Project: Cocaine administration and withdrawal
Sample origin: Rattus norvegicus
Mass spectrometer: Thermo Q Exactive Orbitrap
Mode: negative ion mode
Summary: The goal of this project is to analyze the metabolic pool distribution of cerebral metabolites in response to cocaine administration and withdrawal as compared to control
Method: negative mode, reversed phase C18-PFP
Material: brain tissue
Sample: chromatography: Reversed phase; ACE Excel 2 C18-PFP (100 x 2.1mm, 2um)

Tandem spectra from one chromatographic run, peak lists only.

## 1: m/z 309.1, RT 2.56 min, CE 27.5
265.0 100
266.1 5

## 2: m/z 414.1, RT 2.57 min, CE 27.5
397.1 100
341.1 44
396.2 26
353.1 23
190.0 16
355.1 10
398.1 10
370.2 5
294.1 5
342.2 5
338.1 4
293.1 4
352.3 3
354.2 3
379.1 3
334.2 3
323.1 3
378.0 3
192.1 2
275.1 2
147.9 2
205.0 2

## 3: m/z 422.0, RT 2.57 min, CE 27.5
405.0 100
378.0 34
334.0 7
406.2 4

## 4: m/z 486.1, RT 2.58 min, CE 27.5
294.9 100
192.0 55
376.0 20
249.2 11
442.2 9
251.1 9
468.1 8
190.1 5
467.3 3
332.1 3
147.9 2
292.9 2
469.3 2

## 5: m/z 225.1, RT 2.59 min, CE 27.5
83.0 100
207.1 53
143.0 28
81.0 17
209.0 12
125.1 10
208.2 4
210.0 3
192.0 3
84.0 2

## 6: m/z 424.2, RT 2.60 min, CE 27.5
407.1 100
406.0 35
379.0 15
408.2 5
380.1 3

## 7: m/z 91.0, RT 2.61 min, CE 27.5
91.0 100
70.9 9
59.0 6
89.0 4

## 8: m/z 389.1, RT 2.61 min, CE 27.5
307.1 100
263.1 36
289.1 16
308.1 15
245.2 7
248.1 6
264.1 6
309.1 5
233.2 4
195.1 4
230.0 3
292.2 3
231.0 2
374.0 2
274.1 2

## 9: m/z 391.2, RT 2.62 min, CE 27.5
308.1 100
264.1 32
307.1 30
309.1 16
290.1 14
263.1 13
271.1 13
246.2 8
289.1 6
249.2 6
310.1 5
265.1 4
231.0 4
234.1 3
245.2 3
248.2 3
195.1 3
291.2 3
196.1 3
232.1 2
374.7 2
293.2 2

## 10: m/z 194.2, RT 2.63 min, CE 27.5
79.9 100
123.0 34
194.2 15
152.0 11
135.1 10
151.1 5
178.0 4
180.1 4
124.1 4
148.6 3
137.1 3
163.0 2
136.5 2

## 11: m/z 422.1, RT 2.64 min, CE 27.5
405.0 100
378.0 34
334.2 5
406.1 2

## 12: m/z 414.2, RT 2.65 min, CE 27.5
355.0 100
338.1 33
397.1 25
396.1 8
341.2 6
353.1 4
282.2 3
356.1 2
337.1 2
190.0 2

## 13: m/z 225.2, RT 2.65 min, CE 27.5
83.0 100
207.2 57
143.1 23
81.1 18
125.1 13
209.1 6
208.2 5
84.0 4
180.8 3
191.9 3

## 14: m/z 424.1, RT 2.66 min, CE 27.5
407.1 100
406.1 51
379.1 18
405.4 5
380.0 4
378.4 2
335.2 2

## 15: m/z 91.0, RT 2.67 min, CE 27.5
91.0 100
70.9 6
59.0 5
89.0 3

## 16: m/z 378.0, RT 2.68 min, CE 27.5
334.1 100
361.0 59
335.2 11
362.0 5

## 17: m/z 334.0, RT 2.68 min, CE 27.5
307.0 100
308.0 14
317.0 14
289.0 8
290.1 6
316.3 6
318.1 3
265.2 3
291.1 3

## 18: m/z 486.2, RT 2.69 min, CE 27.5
383.1 100
427.0 53
295.0 32
442.1 32
192.1 31
468.1 27
384.2 12
355.1 8
467.0 6
251.2 5
261.1 5
469.2 4
444.2 4
463.4 4
477.7 4
423.1 3
371.2 3
443.2 3
338.1 3
441.1 3
477.0 3
277.2 3

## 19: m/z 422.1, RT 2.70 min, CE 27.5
405.0 100
378.1 33
334.1 7

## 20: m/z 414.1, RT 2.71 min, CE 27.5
355.0 100
338.1 35
396.1 6
282.1 3
397.1 3

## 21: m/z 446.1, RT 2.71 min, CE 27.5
366.1 100
367.1 13
364.2 13
334.1 7

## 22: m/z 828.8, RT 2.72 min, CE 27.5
414.1 100
338.1 35
355.2 12
294.0 6
282.1 2

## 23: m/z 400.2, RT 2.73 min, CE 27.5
383.2 100
192.0 40
207.0 18
190.1 10

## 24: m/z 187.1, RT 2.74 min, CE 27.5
186.9 100
107.0 42
79.9 25
80.9 24
108.0 4
143.2 2
125.1 1
168.9 1

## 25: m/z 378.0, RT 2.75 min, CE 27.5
334.1 100
361.1 86

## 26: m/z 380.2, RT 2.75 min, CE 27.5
363.1 100
335.0 13
362.0 13
364.1 10
336.0 3

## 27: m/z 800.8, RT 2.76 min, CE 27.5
400.2 100
784.1 38
783.1 18
378.0 14
334.2 10
728.2 9
782.2 8
777.6 7
767.1 6
689.7 6
383.2 6
757.4 5
756.4 5
405.3 4
710.3 4
279.1 3
781.3 3
422.3 3
361.2 3
438.9 3
784.9 3
740.2 2

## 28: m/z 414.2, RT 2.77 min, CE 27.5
355.1 100
338.0 35
396.1 5
397.1 5
282.2 3

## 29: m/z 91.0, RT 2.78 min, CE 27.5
91.0 100
70.9 8
58.9 6
88.9 4

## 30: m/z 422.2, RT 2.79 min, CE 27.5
405.1 100
378.1 19
406.1 16
287.1 3
379.0 3
334.0 2

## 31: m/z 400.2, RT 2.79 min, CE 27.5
383.1 100
192.1 95
207.1 45
189.9 18
382.3 13
384.1 7
356.1 5
355.1 3

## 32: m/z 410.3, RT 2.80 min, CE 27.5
392.1 100
281.1 87
263.1 43
128.0 24
393.2 17
282.2 11
366.3 9
219.2 8
264.1 8
348.3 7
220.5 2

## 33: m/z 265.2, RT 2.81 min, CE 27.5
192.9 100
223.0 67
237.0 60
194.0 30
160.1 20
250.1 18
191.0 17
206.0 15
178.0 13
231.1 12
172.0 11
179.1 10
152.0 9
238.1 8
161.0 8
220.9 7
97.9 7
224.2 6
173.0 6
188.8 6
247.1 6
164.1 6

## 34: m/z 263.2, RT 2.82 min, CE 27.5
98.0 100
116.0 66
141.9 25
187.8 13
115.0 13
178.1 9
219.2 7
98.9 5
100.0 5
193.1 4
179.2 4
116.9 3
201.3 3
245.1 3
220.1 3
164.2 3
206.9 2
232.1 2
177.4 2

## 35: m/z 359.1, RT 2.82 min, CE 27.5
207.0 100
342.1 89
190.1 21
150.9 12

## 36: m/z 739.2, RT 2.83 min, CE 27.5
721.1 100
708.1 93
729.8 49
699.1 21
730.5 19
722.0 19
708.9 17
717.1 13
710.3 12
646.0 9
637.1 5
711.3 5
515.2 4
666.4 4
699.9 3
615.0 3
674.3 3
665.7 3
718.0 3
516.4 3
720.2 2
563.3 2

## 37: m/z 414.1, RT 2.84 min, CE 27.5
355.1 100
338.1 38
396.0 7
397.1 6
282.2 3
356.1 2

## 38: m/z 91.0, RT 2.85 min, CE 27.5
91.0 100
71.0 10
58.9 5
89.0 4

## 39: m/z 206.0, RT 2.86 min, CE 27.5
162.0 100
198.1 3

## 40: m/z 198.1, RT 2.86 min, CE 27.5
181.1 100

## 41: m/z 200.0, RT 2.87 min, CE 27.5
183.0 100
181.9 20

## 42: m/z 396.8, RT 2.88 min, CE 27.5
198.0 100

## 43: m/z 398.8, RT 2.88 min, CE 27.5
198.9 100
197.9 99
200.1 7

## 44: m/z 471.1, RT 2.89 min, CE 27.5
454.1 100
453.2 57
436.1 8
398.2 5
410.2 5
392.2 2

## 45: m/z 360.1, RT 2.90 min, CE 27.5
270.1 100
312.0 50
198.1 22
299.9 5
342.1 5
240.0 2
282.1 2

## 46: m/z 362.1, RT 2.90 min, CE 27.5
272.1 100
271.2 74
314.1 67
313.1 37
200.0 28
270.1 21
199.0 8
312.3 7
301.9 7
198.0 6
344.1 4
343.0 4
301.1 3
284.0 3
242.1 2

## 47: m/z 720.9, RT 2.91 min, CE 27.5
360.0 100
269.9 26
312.0 10
294.1 3

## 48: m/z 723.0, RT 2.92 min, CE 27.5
360.0 100
361.0 35
270.0 24
312.1 8
271.0 7
313.1 4
362.1 2

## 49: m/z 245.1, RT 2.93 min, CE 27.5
201.1 100

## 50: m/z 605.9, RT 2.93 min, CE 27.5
360.0 100
270.0 18
198.0 14
312.0 7

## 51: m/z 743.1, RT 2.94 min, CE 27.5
653.0 100
581.1 48
563.1 13
491.1 8
360.0 7
270.1 6
292.1 5
654.2 5
582.1 5
381.2 4
312.1 4
380.2 3
419.1 3

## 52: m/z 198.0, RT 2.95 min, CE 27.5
181.0 100
182.1 5
165.0 4

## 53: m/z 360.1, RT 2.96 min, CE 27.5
270.0 100
312.0 36
198.1 21
324.1 6
342.1 6
300.0 5
282.1 3

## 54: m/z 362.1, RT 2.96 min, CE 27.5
272.1 100
271.1 57
314.1 45
313.0 22
200.1 21
270.1 19
326.1 10
199.1 8
344.1 8
302.1 7
343.0 7
198.1 5
325.1 5
301.0 3
284.1 3
242.1 2
311.9 2

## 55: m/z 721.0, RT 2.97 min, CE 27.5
360.0 100
270.0 22
312.0 10
710.9 3
294.0 2

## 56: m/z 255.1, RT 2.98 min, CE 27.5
240.1 100
212.1 29
241.1 13
255.1 11
211.4 5
213.1 4

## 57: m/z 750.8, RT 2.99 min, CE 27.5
375.1 100
255.2 38
631.0 2

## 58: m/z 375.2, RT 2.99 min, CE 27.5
255.1 100
241.1 2
256.1 2

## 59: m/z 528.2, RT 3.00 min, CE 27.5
366.1 100
334.2 33
367.2 15
335.2 6
390.2 6
348.2 3
496.1 2
346.2 2

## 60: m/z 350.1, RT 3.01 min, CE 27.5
306.1 100
